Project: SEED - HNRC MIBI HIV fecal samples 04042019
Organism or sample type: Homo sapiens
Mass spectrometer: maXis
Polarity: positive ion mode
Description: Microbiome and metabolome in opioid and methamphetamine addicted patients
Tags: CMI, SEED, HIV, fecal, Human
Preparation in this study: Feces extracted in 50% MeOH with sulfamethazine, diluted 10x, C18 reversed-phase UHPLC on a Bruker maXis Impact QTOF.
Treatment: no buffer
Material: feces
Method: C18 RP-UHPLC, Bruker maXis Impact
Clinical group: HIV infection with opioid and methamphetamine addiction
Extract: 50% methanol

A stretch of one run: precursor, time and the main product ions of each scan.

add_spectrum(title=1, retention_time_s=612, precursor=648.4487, peak_mz=np.array([80.9475, 216.9253, 283.2860, 284.8175, 648.4492]), i=np.array([4, 4, 2, 3, 100]))

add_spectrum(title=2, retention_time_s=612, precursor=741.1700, peak_mz=np.array([80.9471, 115.0745, 284.8215, 698.4460, 700.9661, 723.2453, 741.1748]), i=np.array([4, 4, 4, 3, 5, 4, 100]))

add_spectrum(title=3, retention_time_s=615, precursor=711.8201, peak_mz=np.array([80.9492, 184.8897, 216.9254, 226.9535, 256.8191, 414.3024, 709.1797, 710.1760, 711.8201]), i=np.array([5, 4, 5, 6, 5, 4, 5, 4, 100]))

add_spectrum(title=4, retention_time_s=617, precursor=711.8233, peak_mz=np.array([80.9480, 184.8906, 206.8960, 216.9249, 342.7744, 414.3117, 457.3682, 709.1913, 711.8223]), i=np.array([5, 4, 4, 10, 5, 5, 7, 4, 100]))

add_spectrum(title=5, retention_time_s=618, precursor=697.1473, peak_mz=np.array([80.9486, 206.8942, 216.9259, 226.9559, 678.7016, 678.9542, 697.1447]), i=np.array([7, 10, 5, 7, 11, 15, 100]))

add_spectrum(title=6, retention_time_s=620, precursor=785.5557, peak_mz=np.array([80.9498, 503.3300, 747.9898, 760.1879, 760.5167, 760.8627, 782.1953, 783.2001, 785.5593]), i=np.array([2, 2, 2, 2, 3, 2, 2, 3, 100]))

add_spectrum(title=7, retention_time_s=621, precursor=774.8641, peak_mz=np.array([115.1104, 117.0915, 173.1526, 206.8952, 216.9226, 281.0555, 355.0703, 759.0142, 771.1890, 774.8636]), i=np.array([7, 5, 5, 5, 10, 6, 5, 7, 7, 100]))

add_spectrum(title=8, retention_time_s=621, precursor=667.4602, peak_mz=np.array([80.9484, 216.9244, 389.2548, 664.5041, 667.4585]), i=np.array([6, 6, 4, 4, 100]))

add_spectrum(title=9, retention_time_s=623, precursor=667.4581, peak_mz=np.array([158.9651, 206.8930, 216.9238, 218.9206, 226.9499, 438.2968, 506.3402, 663.9380, 664.6962, 667.4603]), i=np.array([4, 2, 3, 2, 2, 3, 2, 2, 2, 100]))

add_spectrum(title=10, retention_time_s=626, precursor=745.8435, peak_mz=np.array([216.9210, 389.2581, 703.9757, 704.2239, 704.4734, 726.2359, 726.4632, 743.7292, 743.9787, 745.8444]), i=np.array([4, 3, 5, 4, 4, 5, 3, 4, 7, 100]))

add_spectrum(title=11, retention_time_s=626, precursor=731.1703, peak_mz=np.array([206.9041, 226.9543, 352.8131, 714.9714, 715.4789, 728.2596, 729.4650, 731.1702]), i=np.array([5, 9, 3, 5, 6, 4, 7, 100]))

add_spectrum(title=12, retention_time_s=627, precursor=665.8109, peak_mz=np.array([175.1353, 206.8954, 216.9237, 226.9505, 390.2682, 645.6768, 662.9371, 663.1755, 663.4392, 663.9382]), i=np.array([58, 97, 68, 85, 56, 73, 87, 59, 100, 67]))

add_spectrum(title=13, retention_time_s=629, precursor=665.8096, peak_mz=np.array([80.9475, 216.9212, 226.9540, 254.9823, 447.3012, 496.3315, 525.3566, 531.4954, 663.1939, 663.4550]), i=np.array([67, 60, 100, 75, 73, 64, 60, 78, 75, 100]))

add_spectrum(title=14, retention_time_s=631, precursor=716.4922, peak_mz=np.array([216.9270, 447.2993, 713.4469, 714.4572, 714.9749, 716.4950]), i=np.array([6, 4, 17, 7, 16, 100]))

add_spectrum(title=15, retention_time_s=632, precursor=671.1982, peak_mz=np.array([667.4648, 667.7982, 667.9382, 668.1301, 668.4578, 668.7864, 669.1325, 669.3359, 669.4253, 671.2017]), i=np.array([20, 91, 4, 100, 38, 10, 8, 6, 24, 19]))

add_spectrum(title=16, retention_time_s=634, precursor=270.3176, peak_mz=np.array([102.1293, 186.2237, 187.2258, 254.2480, 270.3181]), i=np.array([6, 41, 5, 7, 100]))

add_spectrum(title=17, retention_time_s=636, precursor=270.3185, peak_mz=np.array([85.1032, 176.1464, 184.2066, 186.2245, 187.2254, 254.2526, 270.3179]), i=np.array([4, 4, 5, 29, 6, 3, 100]))

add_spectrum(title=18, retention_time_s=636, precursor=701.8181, peak_mz=np.array([158.9636, 216.9230, 226.9537, 682.2149, 682.4724, 687.1327, 699.4602, 699.7050, 699.9569, 701.8199]), i=np.array([6, 13, 9, 5, 4, 5, 8, 17, 13, 100]))

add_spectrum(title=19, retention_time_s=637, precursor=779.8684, peak_mz=np.array([200.9560, 206.8939, 216.9251, 740.4879, 740.9879, 762.4966, 764.8552, 765.5241, 779.8699]), i=np.array([3, 3, 3, 3, 5, 3, 3, 2, 100]))

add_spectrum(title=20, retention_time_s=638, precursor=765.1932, peak_mz=np.array([216.9255, 226.9520, 718.7354, 730.4816, 762.5006, 762.7568, 763.0054, 763.2564, 763.5101, 765.1949]), i=np.array([3, 4, 3, 3, 3, 12, 3, 4, 3, 100]))

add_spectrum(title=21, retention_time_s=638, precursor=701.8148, peak_mz=np.array([158.9656, 216.9249, 226.9536, 682.1956, 686.8020, 687.1445, 687.4725, 699.4566, 700.2055, 701.8188]), i=np.array([16, 16, 18, 12, 18, 15, 9, 13, 14, 100]))

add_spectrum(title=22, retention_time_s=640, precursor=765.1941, peak_mz=np.array([218.9247, 226.9543, 686.8176, 729.9927, 752.2470, 762.5060, 762.7719, 763.0248, 763.2594, 765.1951]), i=np.array([3, 5, 5, 4, 3, 3, 5, 4, 2, 100]))

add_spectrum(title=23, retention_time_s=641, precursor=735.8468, peak_mz=np.array([216.9259, 226.9528, 687.1460, 696.7124, 718.7343, 718.9813, 719.2301, 735.8394]), i=np.array([5, 7, 5, 5, 9, 5, 4, 100]))

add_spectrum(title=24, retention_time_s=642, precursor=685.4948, peak_mz=np.array([216.9252, 447.2945, 467.3191, 496.3338, 554.3732, 681.9547, 682.2061, 682.4557, 682.7058, 682.9587]), i=np.array([53, 44, 30, 45, 37, 69, 100, 58, 59, 37]))

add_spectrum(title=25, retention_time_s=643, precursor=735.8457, peak_mz=np.array([216.9194, 218.9230, 226.9536, 515.3204, 621.4257, 687.4908, 718.4811, 718.7274, 718.9866, 735.8438]), i=np.array([4, 4, 4, 3, 3, 4, 6, 4, 5, 100]))

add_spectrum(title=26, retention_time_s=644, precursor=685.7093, peak_mz=np.array([158.9654, 216.9250, 226.9536, 352.8977, 526.3492, 682.4619, 682.9417, 685.7095]), i=np.array([14, 17, 13, 6, 6, 7, 9, 100]))

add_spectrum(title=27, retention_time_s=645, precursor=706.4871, peak_mz=np.array([216.9254, 218.9171, 226.9559, 685.9521, 687.1428, 703.4573, 703.7145, 704.2250, 704.4771, 706.4880]), i=np.array([8, 5, 6, 5, 11, 9, 9, 5, 5, 100]))

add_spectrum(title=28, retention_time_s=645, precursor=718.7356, peak_mz=np.array([216.9270, 218.9216, 226.9568, 674.7137, 675.4946, 685.4450, 707.4868, 716.1544, 716.4614, 718.7267]), i=np.array([22, 10, 14, 9, 9, 25, 10, 9, 10, 100]))

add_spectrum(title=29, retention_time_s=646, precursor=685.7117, peak_mz=np.array([80.9477, 144.0766, 206.8919, 216.9233, 218.9195, 226.9540, 685.7111]), i=np.array([7, 7, 8, 26, 7, 18, 100]))

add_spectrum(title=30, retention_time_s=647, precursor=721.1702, peak_mz=np.array([218.9205, 226.9548, 685.4485, 707.7154, 718.4803, 718.7257, 718.9791, 719.2280, 719.4755, 721.1680]), i=np.array([7, 7, 8, 8, 29, 31, 17, 9, 7, 100]))

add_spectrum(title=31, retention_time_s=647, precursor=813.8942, peak_mz=np.array([158.9646, 216.9264, 226.9527, 766.0105, 777.2661, 777.7690, 799.5328, 810.2969, 810.7994, 813.8951]), i=np.array([4, 5, 3, 3, 4, 5, 3, 3, 3, 100]))

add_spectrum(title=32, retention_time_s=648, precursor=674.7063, peak_mz=np.array([158.9684, 200.9490, 216.9251, 226.9530, 671.2116, 671.4445, 674.7033]), i=np.array([5, 5, 17, 6, 6, 8, 100]))

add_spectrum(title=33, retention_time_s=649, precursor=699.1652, peak_mz=np.array([380.2509, 438.2965, 467.3188, 467.8159, 496.3407, 696.4662, 696.7161, 696.9741, 697.2162, 697.4748]), i=np.array([19, 15, 19, 13, 22, 38, 100, 38, 33, 17]))

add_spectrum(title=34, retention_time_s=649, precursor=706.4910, peak_mz=np.array([216.9273, 226.9568, 409.2734, 438.7902, 447.3020, 467.3178, 703.2065, 703.7238, 703.9561, 706.4904]), i=np.array([1, 1, 1, 1, 1, 1, 1, 1, 1, 100]))

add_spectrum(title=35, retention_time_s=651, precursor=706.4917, peak_mz=np.array([216.9218, 226.9562, 467.3207, 495.2752, 505.3406, 551.3434, 641.4431, 703.4719, 703.7126, 706.4918]), i=np.array([1, 1, 1, 1, 1, 1, 1, 1, 1, 100]))

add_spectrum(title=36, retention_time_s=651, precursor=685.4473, peak_mz=np.array([216.9250, 218.9214, 226.9576, 681.9521, 685.4450]), i=np.array([2, 1, 1, 1, 100]))

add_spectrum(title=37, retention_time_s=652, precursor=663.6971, peak_mz=np.array([226.9546, 383.1376, 439.2073, 495.2718, 496.2740, 551.3334, 552.3444, 607.3947, 608.3967, 663.6979]), i=np.array([13, 9, 30, 100, 39, 64, 21, 30, 9, 70]))

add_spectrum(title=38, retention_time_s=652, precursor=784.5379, peak_mz=np.array([124.0884, 125.0853, 216.9259, 226.9544, 744.2532, 744.4975, 744.7489, 781.2044, 782.6503, 784.5416]), i=np.array([17, 2, 3, 5, 6, 4, 3, 2, 2, 100]))

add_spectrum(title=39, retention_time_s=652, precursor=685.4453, peak_mz=np.array([685.4451, 685.7088]), i=np.array([100, 1]))

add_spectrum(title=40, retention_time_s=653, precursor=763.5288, peak_mz=np.array([101.0715, 706.1594, 706.4918, 706.8235, 707.1918, 743.9878, 744.2549]), i=np.array([100, 6, 11, 8, 4, 4, 5]))

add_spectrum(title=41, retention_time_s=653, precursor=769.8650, peak_mz=np.array([200.9529, 226.9496, 380.2493, 733.4903, 733.7417, 755.5129, 766.2642, 766.5099, 766.7644, 769.8660]), i=np.array([2, 5, 2, 4, 2, 4, 3, 5, 3, 100]))

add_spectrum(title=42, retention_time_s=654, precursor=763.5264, peak_mz=np.array([101.0719, 216.9263, 226.9539, 706.1587, 706.4911, 706.8290, 744.0051, 744.2557, 761.7444, 761.9951]), i=np.array([100, 7, 16, 14, 19, 13, 8, 7, 8, 6]))

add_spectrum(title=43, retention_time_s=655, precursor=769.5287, peak_mz=np.array([216.9236, 226.9542, 706.1555, 732.9913, 755.2563, 766.0053, 766.2617, 766.5133, 766.7640, 769.5322]), i=np.array([6, 8, 4, 4, 4, 3, 8, 7, 7, 100]))

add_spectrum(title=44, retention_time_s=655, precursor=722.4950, peak_mz=np.array([216.9246, 226.9563, 685.4459, 686.4501, 706.1689, 706.4891, 720.8360, 722.4845]), i=np.array([4, 8, 100, 38, 6, 5, 12, 27]))

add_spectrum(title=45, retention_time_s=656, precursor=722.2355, peak_mz=np.array([216.9247, 226.9512, 685.4446, 686.4458, 706.1542, 706.4947, 707.1581, 710.9787, 718.9705, 722.2354]), i=np.array([17, 17, 100, 33, 7, 5, 5, 4, 8, 63]))

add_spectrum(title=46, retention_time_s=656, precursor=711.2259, peak_mz=np.array([200.9547, 216.9262, 226.9528, 551.3433, 707.1565, 707.4940, 707.7210, 707.8297, 708.1616, 711.2307]), i=np.array([10, 14, 11, 9, 11, 24, 30, 15, 9, 100]))

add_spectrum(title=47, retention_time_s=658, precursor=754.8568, peak_mz=np.array([158.9683, 216.9247, 226.9531, 489.3213, 706.8274, 711.2292, 711.4904, 711.7391, 754.8569]), i=np.array([3, 7, 9, 3, 3, 8, 3, 4, 100]))

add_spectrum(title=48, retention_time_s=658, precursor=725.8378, peak_mz=np.array([226.9529, 685.4446, 686.4458, 710.9741, 711.2216, 722.2415, 722.4879, 722.7362, 722.9901, 725.8393]), i=np.array([8, 75, 32, 8, 12, 19, 16, 19, 13, 100]))

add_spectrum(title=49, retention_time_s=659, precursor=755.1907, peak_mz=np.array([216.9244, 226.9524, 689.4700, 711.2225, 711.4817, 722.4878, 755.1893]), i=np.array([12, 4, 3, 5, 5, 3, 100]))

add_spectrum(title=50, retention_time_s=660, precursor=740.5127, peak_mz=np.array([216.9257, 226.9556, 700.2189, 700.4769, 700.9734, 722.0046, 722.2377, 722.4879, 730.4576, 740.5139]), i=np.array([11, 7, 5, 6, 4, 3, 14, 4, 3, 100]))

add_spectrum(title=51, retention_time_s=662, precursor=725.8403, peak_mz=np.array([216.9273, 226.9540, 496.3347, 685.4469, 686.4507, 722.2368, 722.4884, 722.7396, 723.0009, 725.8398]), i=np.array([2, 3, 2, 10, 4, 4, 5, 4, 3, 100]))

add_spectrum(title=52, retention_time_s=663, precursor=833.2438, peak_mz=np.array([216.9224, 218.9215, 226.9526, 831.2834, 833.2419]), i=np.array([5, 4, 11, 4, 100]))

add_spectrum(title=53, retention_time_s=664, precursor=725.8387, peak_mz=np.array([216.9223, 226.9529, 685.4440, 686.4505, 711.4760, 722.2344, 722.4886, 722.7379, 722.9852, 725.8387]), i=np.array([2, 2, 6, 3, 1, 5, 3, 4, 2, 100]))

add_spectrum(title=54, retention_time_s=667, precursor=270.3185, peak_mz=np.array([158.1911, 184.2061, 186.2224, 187.2267, 270.3196]), i=np.array([7, 10, 27, 7, 100]))

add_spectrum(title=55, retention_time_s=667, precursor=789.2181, peak_mz=np.array([226.9528, 725.8412, 726.1674, 747.7463, 769.5103, 769.7648, 770.0129, 770.2719, 787.5228, 789.2140]), i=np.array([4, 4, 4, 4, 6, 4, 5, 4, 4, 100]))

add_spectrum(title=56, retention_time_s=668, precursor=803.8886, peak_mz=np.array([216.9225, 226.9540, 362.9267, 725.5155, 726.5070, 758.5045, 758.9939, 759.2621, 769.7700, 803.8881]), i=np.array([3, 14, 4, 3, 3, 5, 3, 3, 3, 100]))

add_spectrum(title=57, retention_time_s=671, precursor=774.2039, peak_mz=np.array([158.9644, 216.9269, 226.9525, 725.5071, 725.8363, 726.1837, 737.2473, 758.7541, 759.2667, 774.2041]), i=np.array([3, 4, 10, 7, 11, 4, 4, 5, 5, 100]))

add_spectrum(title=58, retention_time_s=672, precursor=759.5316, peak_mz=np.array([90.9771, 216.9248, 218.9182, 226.9554, 362.9352, 715.2333, 725.7354, 748.0032, 757.4814, 759.5267]), i=np.array([10, 10, 8, 20, 7, 9, 7, 5, 8, 100]))

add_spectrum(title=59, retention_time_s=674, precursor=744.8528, peak_mz=np.array([216.9243, 226.9506, 438.3007, 525.3510, 725.4951, 725.7449, 725.9935, 726.2461, 726.4962, 744.8506]), i=np.array([3, 7, 3, 4, 11, 12, 6, 4, 6, 100]))

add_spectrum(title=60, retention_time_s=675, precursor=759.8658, peak_mz=np.array([101.0687, 158.9619, 200.9545, 216.9257, 226.9530, 352.9019, 362.9309, 714.7373, 748.0065, 759.8622]), i=np.array([4, 7, 5, 11, 16, 5, 4, 8, 5, 100]))

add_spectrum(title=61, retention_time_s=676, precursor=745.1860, peak_mz=np.array([409.2702, 467.3070, 703.7178, 703.9799, 725.4904, 725.7405, 725.9881, 726.2318, 726.4909, 745.1855]), i=np.array([1, 2, 2, 3, 2, 4, 4, 2, 2, 100]))

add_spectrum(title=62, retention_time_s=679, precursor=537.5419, peak_mz=np.array([281.2975, 282.2828, 283.2857, 299.3094, 300.3125]), i=np.array([20, 100, 23, 23, 5]))

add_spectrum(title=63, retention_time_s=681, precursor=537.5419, peak_mz=np.array([281.2984, 282.2826, 283.2856, 299.3089, 300.3118]), i=np.array([17, 100, 21, 19, 5]))

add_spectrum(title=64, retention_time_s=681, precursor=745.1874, peak_mz=np.array([216.9245, 226.9543, 409.2785, 467.3120, 559.5338, 560.5316, 703.4709, 725.4919, 726.2422, 745.1879]), i=np.array([1, 1, 1, 1, 1, 1, 1, 2, 1, 100]))

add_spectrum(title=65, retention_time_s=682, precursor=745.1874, peak_mz=np.array([216.9268, 226.9529, 438.2945, 559.5192, 584.3903, 725.9983, 726.2486, 726.4824, 737.5041, 745.1879]), i=np.array([1, 1, 1, 1, 1, 1, 1, 1, 1, 100]))

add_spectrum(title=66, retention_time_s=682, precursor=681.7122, peak_mz=np.array([90.9769, 216.9253, 226.9540, 424.2683, 559.5172, 677.9771, 681.7129]), i=np.array([7, 9, 12, 6, 13, 6, 100]))

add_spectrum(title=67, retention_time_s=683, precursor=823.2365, peak_mz=np.array([226.9539, 352.9056, 559.5236, 744.8506, 745.1861, 761.9974, 773.5115, 785.0143, 806.2934, 823.2353]), i=np.array([6, 4, 3, 4, 5, 3, 3, 3, 5, 100]))

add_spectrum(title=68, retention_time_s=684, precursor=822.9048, peak_mz=np.array([158.9673, 216.9231, 226.9597, 745.1957, 793.5621, 822.9029]), i=np.array([6, 9, 7, 9, 7, 100]))

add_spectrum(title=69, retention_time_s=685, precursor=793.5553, peak_mz=np.array([216.9253, 226.9536, 744.8543, 745.1837, 751.2541, 751.5108, 751.7538, 773.0283, 773.2729, 793.5513]), i=np.array([16, 14, 10, 9, 11, 9, 10, 8, 9, 100]))

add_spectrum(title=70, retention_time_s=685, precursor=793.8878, peak_mz=np.array([216.9250, 226.9525, 744.8498, 745.5228, 751.0073, 751.2651, 751.7577, 773.5138, 775.7750, 793.8846]), i=np.array([6, 7, 5, 5, 5, 5, 4, 7, 4, 100]))

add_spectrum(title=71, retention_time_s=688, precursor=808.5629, peak_mz=np.array([216.9262, 226.9511, 729.7446, 744.8405, 805.8000, 806.2844, 806.5421, 806.7918, 808.5599]), i=np.array([5, 4, 3, 4, 4, 12, 3, 5, 100]))

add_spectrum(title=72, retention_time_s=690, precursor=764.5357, peak_mz=np.array([226.9535, 745.1913, 751.2549, 751.5114, 762.0139, 762.2608, 762.5125, 762.7638, 763.0156, 764.5344]), i=np.array([13, 7, 4, 4, 15, 22, 16, 14, 5, 100]))

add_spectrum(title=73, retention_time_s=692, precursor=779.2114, peak_mz=np.array([200.9546, 226.9547, 739.9922, 740.2579, 740.7516, 762.5159, 776.5164, 779.2125]), i=np.array([2, 3, 4, 4, 3, 3, 5, 100]))

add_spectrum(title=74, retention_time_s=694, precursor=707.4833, peak_mz=np.array([158.9615, 216.9271, 226.9497, 692.9719, 703.9824, 707.4820]), i=np.array([5, 10, 9, 7, 6, 100]))

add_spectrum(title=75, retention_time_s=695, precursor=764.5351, peak_mz=np.array([216.9274, 226.9543, 409.2734, 751.2689, 762.0175, 762.2651, 762.5134, 762.7615, 763.0169, 764.5345]), i=np.array([1, 2, 1, 1, 3, 4, 5, 3, 2, 100]))

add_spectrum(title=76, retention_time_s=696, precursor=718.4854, peak_mz=np.array([216.9255, 226.9524, 718.4838]), i=np.array([8, 22, 100]))

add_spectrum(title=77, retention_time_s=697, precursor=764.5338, peak_mz=np.array([158.9626, 226.9536, 380.2481, 525.3552, 751.7593, 762.0083, 762.2632, 762.5154, 762.7592, 764.5340]), i=np.array([1, 2, 1, 1, 1, 2, 4, 3, 2, 100]))

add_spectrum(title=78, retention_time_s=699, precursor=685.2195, peak_mz=np.array([158.9668, 216.9223, 226.9503, 681.7240, 681.9583, 685.2142]), i=np.array([11, 14, 14, 20, 28, 100]))

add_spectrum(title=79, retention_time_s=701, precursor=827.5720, peak_mz=np.array([216.9237, 226.9525, 764.5327, 787.5261, 787.7780, 788.0309, 809.5231, 827.5738]), i=np.array([4, 9, 3, 3, 5, 4, 3, 100]))

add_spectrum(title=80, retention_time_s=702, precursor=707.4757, peak_mz=np.array([117.0903, 200.9502, 216.9255, 226.9550, 351.2245, 695.9683, 696.2100, 705.4523, 707.4791]), i=np.array([8, 9, 5, 7, 5, 7, 7, 5, 100]))

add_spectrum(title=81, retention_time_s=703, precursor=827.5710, peak_mz=np.array([216.9214, 226.9503, 352.8922, 787.5438, 788.0223, 827.5727]), i=np.array([5, 14, 4, 5, 5, 100]))

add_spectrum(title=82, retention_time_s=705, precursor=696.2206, peak_mz=np.array([158.9632, 216.9237, 226.9536, 634.9723, 684.9676, 685.4637, 696.2225]), i=np.array([7, 4, 18, 4, 6, 4, 100]))

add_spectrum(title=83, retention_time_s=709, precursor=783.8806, peak_mz=np.array([226.9535, 743.5018, 743.7505, 744.2525, 764.5176, 765.5111, 765.7646, 766.2631, 781.1862, 783.8793]), i=np.array([3, 3, 4, 2, 2, 2, 5, 3, 2, 100]))

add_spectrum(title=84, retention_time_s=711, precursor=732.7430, peak_mz=np.array([158.9631, 226.9511, 362.9306, 729.5007, 732.7452]), i=np.array([10, 31, 5, 6, 100]))

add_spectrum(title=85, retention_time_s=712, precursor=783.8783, peak_mz=np.array([216.9220, 226.9515, 409.2718, 438.2901, 743.9979, 765.5110, 765.7637, 766.2529, 780.5401, 783.8780]), i=np.array([1, 2, 1, 1, 1, 2, 1, 1, 1, 100]))

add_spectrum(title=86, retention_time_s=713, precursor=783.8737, peak_mz=np.array([218.9218, 226.9521, 765.5113, 766.0178, 766.2692, 780.2874, 780.5385, 780.7820, 781.5143, 783.8763]), i=np.array([1, 1, 1, 1, 1, 1, 1, 1, 1, 100]))

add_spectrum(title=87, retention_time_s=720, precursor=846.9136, peak_mz=np.array([226.9524, 342.8749, 802.7930, 846.9169]), i=np.array([12, 6, 6, 100]))
